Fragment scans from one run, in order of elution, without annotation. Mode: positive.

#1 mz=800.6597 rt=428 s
mass	Relative intensity
105.009	12.2
184.073	100.0
204.043	14.1
224.895	12.2
240.007	14.1
247.240	14.6
250.252	12.9
264.269	39.0
390.203	12.0
429.184	12.0
444.213	14.1
503.366	13.2
600.760	13.2
602.597	22.7
620.588	24.6
620.621	16.5
661.614	26.6
662.630	13.9
698.599	12.4
745.084	13.6
752.334	12.9
784.660	14.6

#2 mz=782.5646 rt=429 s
mass	Relative intensity
142.944	10.2
169.146	10.5
184.072	100.0
185.081	14.8
204.083	8.6
284.887	10.2
297.299	11.1
305.130	11.1
315.187	8.8
320.190	9.6
349.241	10.0
392.232	9.0
470.348	10.7
496.229	9.4
517.033	11.3
575.505	12.6
599.537	13.0
641.537	8.8
645.309	9.6
662.602	10.0
667.056	9.2
724.501	14.3

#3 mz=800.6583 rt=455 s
mass	Relative intensity
125.000	10.8
155.111	10.2
184.072	100.0
195.005	9.9
211.206	10.9
254.836	9.2
264.269	34.6
265.268	12.8
415.296	10.8
418.206	13.4
457.290	9.2
466.802	9.3
502.982	10.0
590.569	11.6
602.582	19.7
603.585	23.3
604.599	8.7
620.589	16.9
621.598	14.4
661.615	15.7
778.543	8.7
782.648	9.2

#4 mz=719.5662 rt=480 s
mass	Relative intensity
141.165	6.0
142.946	4.3
184.073	100.0
185.076	15.0
186.082	5.5
204.083	11.3
209.113	4.7
313.270	4.8
347.149	4.7
362.242	4.6
368.104	4.4
377.269	4.6
393.063	4.7
421.264	4.9
451.270	4.5
510.495	4.6
575.498	7.2
575.619	4.5
577.525	14.6
578.529	8.1
579.534	8.0
710.459	4.8

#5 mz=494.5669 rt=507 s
mass	Relative intensity
100.073	6.3
126.063	7.6
143.063	5.8
164.930	6.3
167.097	7.2
177.165	6.4
180.948	5.8
183.117	6.3
183.136	6.3
184.076	11.9
201.965	6.3
219.023	5.9
227.179	6.2
242.280	5.9
270.332	7.2
275.204	7.8
306.177	6.2
357.276	6.7
427.346	5.8
435.397	5.7
485.024	6.9
494.564	100.0

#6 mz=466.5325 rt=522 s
mass	Relative intensity
140.066	6.7
149.025	10.1
166.098	7.3
175.110	6.7
177.112	6.0
177.160	6.4
184.070	5.9
195.066	6.2
234.104	10.4
235.169	8.0
242.281	8.3
301.184	9.0
329.238	6.8
336.203	6.6
355.157	6.7
362.364	7.5
373.313	7.2
391.933	6.8
408.302	5.9
409.294	7.1
435.337	6.6
466.535	100.0

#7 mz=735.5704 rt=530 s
mass	Relative intensity
60.980	4.6
86.099	4.7
89.058	3.6
119.087	3.9
124.999	7.2
138.060	3.5
184.073	100.0
185.076	18.1
193.189	3.5
204.082	4.1
259.177	3.7
313.273	5.4
334.289	4.8
361.298	3.4
383.273	3.6
413.844	3.5
421.233	5.8
454.495	4.6
509.540	3.6
549.493	4.1
591.532	6.5
599.501	5.0

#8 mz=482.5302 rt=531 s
mass	Relative intensity
81.066	9.7
128.082	9.2
133.102	7.2
137.134	8.5
139.108	7.8
153.127	7.3
159.118	8.8
175.118	8.2
184.071	8.1
199.102	9.0
202.126	8.1
238.148	8.6
238.252	7.2
242.246	7.4
254.285	23.4
255.291	7.0
338.387	8.5
464.507	15.9
464.515	9.2
465.518	8.0
480.554	15.5
482.530	100.0

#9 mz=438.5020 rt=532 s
mass	Relative intensity
79.054	10.0
85.097	10.2
86.092	13.1
87.041	11.8
117.067	10.9
137.127	8.5
144.082	10.6
163.148	11.6
180.899	8.6
192.184	9.2
199.938	9.3
207.135	8.8
215.098	10.7
242.174	8.6
265.104	10.2
323.149	8.1
333.286	9.3
335.245	8.8
337.264	9.5
354.240	8.1
399.278	8.3
438.504	100.0

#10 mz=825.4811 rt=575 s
mass	Relative intensity
86.094	7.8
98.982	7.7
184.073	100.0
265.277	8.6
267.997	8.9
305.981	29.4
306.269	7.9
313.270	8.3
319.268	8.0
424.431	8.3
441.409	7.5
482.535	7.8
483.526	7.7
511.561	7.8
551.507	9.4
628.600	9.5
676.669	8.6
683.587	7.5
687.629	15.0
765.700	8.0
822.644	10.4
823.648	15.1

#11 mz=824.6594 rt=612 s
mass	Relative intensity
85.007	8.7
109.875	8.7
133.081	9.5
149.098	8.7
164.004	8.9
166.134	10.6
173.137	9.5
184.072	100.0
264.266	27.1
265.266	14.9
266.280	8.6
459.388	9.2
482.525	15.9
483.537	10.2
523.389	9.5
626.574	14.1
644.583	19.1
648.614	11.1
687.618	9.3
822.649	12.0
822.826	9.8
824.654	13.7

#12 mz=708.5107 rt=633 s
mass	Relative intensity
101.076	5.0
123.119	4.3
124.084	7.0
124.998	4.8
184.073	100.0
185.076	16.6
494.569	5.9
495.264	13.0
496.275	4.2
497.274	8.0
551.328	26.0
552.326	7.2
607.391	25.7
607.605	4.1
608.400	21.9
609.398	4.7
663.457	34.5
663.516	4.8
664.455	14.8
665.454	7.2
704.791	6.3
706.539	4.8

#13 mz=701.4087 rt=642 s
mass	Relative intensity
104.105	7.3
137.090	6.2
184.073	100.0
185.074	6.4
223.214	8.0
299.056	6.9
305.215	7.1
311.289	6.7
313.284	7.5
325.279	8.1
364.247	6.0
370.354	6.5
475.388	6.9
495.259	7.2
537.614	6.4
563.526	11.4
605.553	6.2
607.389	7.2
639.680	6.2
657.474	7.3
697.641	7.3
701.408	26.2

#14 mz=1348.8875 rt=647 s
mass	Relative intensity
142.090	3.6
453.977	3.7
585.486	3.7
609.387	3.4
663.447	7.3
664.454	17.9
665.465	4.9
666.467	7.4
679.124	4.0
685.011	4.9
685.060	4.5
685.436	100.0
685.526	3.4
686.436	62.4
687.450	9.7
688.457	4.7
688.522	4.6
705.436	3.6
726.465	4.0
735.656	3.7
739.571	4.0
1348.880	15.9

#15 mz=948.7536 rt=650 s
mass	Relative intensity
123.116	8.4
166.096	10.1
231.099	8.9
267.141	8.8
282.275	9.3
283.995	8.4
284.191	12.9
285.146	12.8
286.182	12.0
287.154	9.1
288.285	12.0
289.176	19.0
291.200	13.9
495.257	8.1
551.325	15.0
607.385	32.0
608.392	12.9
663.453	100.0
664.455	32.0
665.453	12.1
781.547	10.8
783.573	8.6

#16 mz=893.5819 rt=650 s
mass	Relative intensity
125.072	5.4
190.095	6.7
212.865	5.1
223.975	5.6
226.137	7.2
227.128	7.7
229.077	8.8
229.135	9.1
230.098	6.2
230.139	100.0
231.125	40.3
232.124	13.4
232.150	8.3
234.126	5.9
235.124	5.2
482.541	5.0
494.600	5.5
575.497	7.5
607.385	5.6
618.531	4.9
663.445	5.1
890.785	5.1

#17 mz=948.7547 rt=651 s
mass	Relative intensity
124.082	12.7
264.244	11.8
282.175	13.9
282.275	27.3
285.133	56.2
285.202	12.0
286.021	12.5
286.308	15.7
287.151	22.3
289.178	32.2
289.212	19.7
308.992	13.1
321.960	12.0
482.533	12.0
603.541	20.0
607.397	17.6
608.400	27.5
663.452	100.0
664.456	85.2
665.463	12.2
782.559	14.6
808.579	12.2

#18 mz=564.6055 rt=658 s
mass	Relative intensity
97.101	18.0
122.099	23.2
135.024	23.5
167.034	20.4
173.090	20.1
184.213	22.9
191.176	17.4
200.233	20.1
207.089	18.3
221.128	17.4
282.279	31.7
293.203	19.2
310.309	27.4
311.320	18.6
404.382	17.7
510.556	18.6
521.807	22.6
522.561	33.5
529.459	19.2
562.534	28.7
562.585	39.9
564.602	100.0

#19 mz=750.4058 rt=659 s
mass	Relative intensity
83.087	6.3
85.101	7.4
124.089	6.3
184.071	71.5
186.079	6.4
241.133	6.7
271.260	6.3
482.522	14.9
504.531	6.3
571.462	8.4
605.550	7.6
606.552	11.3
709.378	100.0
710.382	45.8
711.378	43.1
712.387	11.6
746.832	9.4
746.861	13.4
747.860	8.7
748.598	9.3
748.734	7.3
748.831	6.8

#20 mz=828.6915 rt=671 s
mass	Relative intensity
95.084	6.6
184.073	100.0
185.078	5.5
253.271	8.1
264.268	85.2
265.269	18.8
282.279	20.7
283.283	11.1
292.306	9.0
384.382	10.7
618.616	18.4
619.618	11.7
630.618	75.2
631.627	30.5
632.629	22.3
633.630	10.2
648.631	55.7
649.633	21.2
650.629	12.3
688.631	7.2
810.684	47.9
811.682	10.4

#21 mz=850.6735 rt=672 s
mass	Relative intensity
184.074	27.8
185.074	6.7
186.075	6.9
286.032	7.3
482.533	7.6
483.532	7.9
494.564	16.5
522.560	10.5
522.606	11.8
573.477	6.8
577.516	11.6
650.532	6.8
656.625	7.9
686.730	8.3
721.479	7.1
781.550	10.0
783.584	7.7
792.599	7.8
820.085	8.2
847.400	6.8
847.711	8.4
850.675	100.0

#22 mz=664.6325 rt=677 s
mass	Relative intensity
196.120	14.0
252.269	33.8
264.270	100.0
265.265	19.8
279.288	17.0
282.280	53.7
283.279	12.9
285.135	12.9
454.490	15.7
495.278	18.3
524.468	14.9
536.578	15.7
551.323	32.3
628.596	22.5
630.614	29.3
646.654	26.3
660.655	12.9
661.308	13.8
661.599	16.6
661.652	13.6
662.458	15.5
662.622	17.4

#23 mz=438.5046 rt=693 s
mass	Relative intensity
81.068	15.0
95.084	17.5
101.078	12.0
124.087	14.1
126.077	17.1
127.083	12.6
167.108	13.7
175.124	11.1
177.166	14.1
233.184	11.7
238.250	12.0
245.086	13.5
273.118	11.5
281.277	11.5
293.256	14.7
351.766	10.9
376.332	12.6
392.324	14.5
403.352	11.3
408.300	14.5
432.069	12.8
438.505	100.0

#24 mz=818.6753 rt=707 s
mass	Relative intensity
124.999	5.0
184.073	100.0
185.076	8.4
186.078	4.0
247.237	3.9
264.269	16.0
265.273	4.1
282.276	3.8
283.288	6.4
371.371	3.8
494.562	4.9
523.599	3.7
616.605	10.1
617.607	4.5
618.618	4.5
634.619	5.1
635.613	4.8
638.609	11.3
656.613	8.5
657.621	9.8
797.667	5.0
815.826	5.2

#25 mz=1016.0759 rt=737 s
mass	Relative intensity
99.079	8.9
114.124	8.6
132.099	11.2
208.124	8.6
289.207	10.1
331.018	7.8
393.267	8.2
395.249	8.1
475.461	8.9
480.514	95.0
481.516	59.9
482.526	26.5
495.507	8.8
496.550	9.9
522.595	21.1
523.596	11.8
536.578	100.0
537.579	76.2
538.576	12.0
538.623	7.9
783.560	8.5
881.750	10.1

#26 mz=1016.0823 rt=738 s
mass	Relative intensity
124.084	6.4
127.089	7.4
132.101	6.6
183.152	9.4
222.122	7.5
382.132	6.5
425.054	6.8
480.511	100.0
481.518	38.9
482.521	10.7
483.528	7.0
494.562	11.0
503.503	6.5
522.559	12.1
522.590	11.3
534.551	7.0
536.573	70.7
537.580	47.7
538.576	10.2
634.567	7.0
851.753	6.6
881.751	8.0

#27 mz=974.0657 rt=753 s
mass	Relative intensity
129.101	4.4
264.265	4.4
265.263	5.0
275.081	4.5
337.276	4.5
402.223	5.1
474.011	4.8
480.513	19.5
481.513	10.3
494.567	100.0
495.459	4.5
495.567	49.4
495.888	5.3
496.544	12.7
497.541	6.8
497.588	6.1
510.572	5.9
520.524	5.4
634.620	4.7
810.746	4.4
907.762	5.5
956.725	5.6

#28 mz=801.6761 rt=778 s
mass	Relative intensity
93.068	7.9
107.084	7.6
126.150	7.6
169.932	10.8
184.073	100.0
184.109	8.5
252.267	12.2
264.265	29.8
265.271	26.6
299.207	8.5
425.412	8.8
490.507	7.6
508.579	10.5
590.591	8.1
602.590	10.4
603.590	11.4
605.603	9.7
620.602	9.3
621.612	12.8
689.644	9.6
799.665	10.4
801.682	9.0

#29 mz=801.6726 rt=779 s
mass	Relative intensity
89.106	11.5
162.960	9.0
184.073	100.0
185.074	15.1
197.831	9.4
211.204	9.0
250.256	17.6
264.269	41.0
265.277	14.7
427.128	9.0
466.537	10.4
482.523	9.4
494.564	26.0
495.555	11.1
590.588	15.3
602.585	23.6
603.576	11.9
603.606	9.1
620.593	14.2
621.600	10.2
799.481	10.1
801.667	9.7

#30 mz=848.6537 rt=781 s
mass	Relative intensity
99.077	17.4
134.827	19.1
184.070	96.8
239.231	17.7
255.134	18.8
300.284	18.3
360.866	20.3
466.526	25.5
494.563	26.1
506.531	18.0
515.505	18.6
551.495	33.0
577.523	35.4
649.628	19.4
666.631	60.9
667.636	28.1
668.642	22.9
684.645	31.3
685.638	19.7
844.672	17.7
846.716	22.9
848.653	100.0

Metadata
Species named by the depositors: Pseudomonas aeruginosa group
Mass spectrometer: maXis
Run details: material: sputum culture in artificial CF medium; setting: pH 7.5
Dataset: WinCF pH Experiments
MassIVE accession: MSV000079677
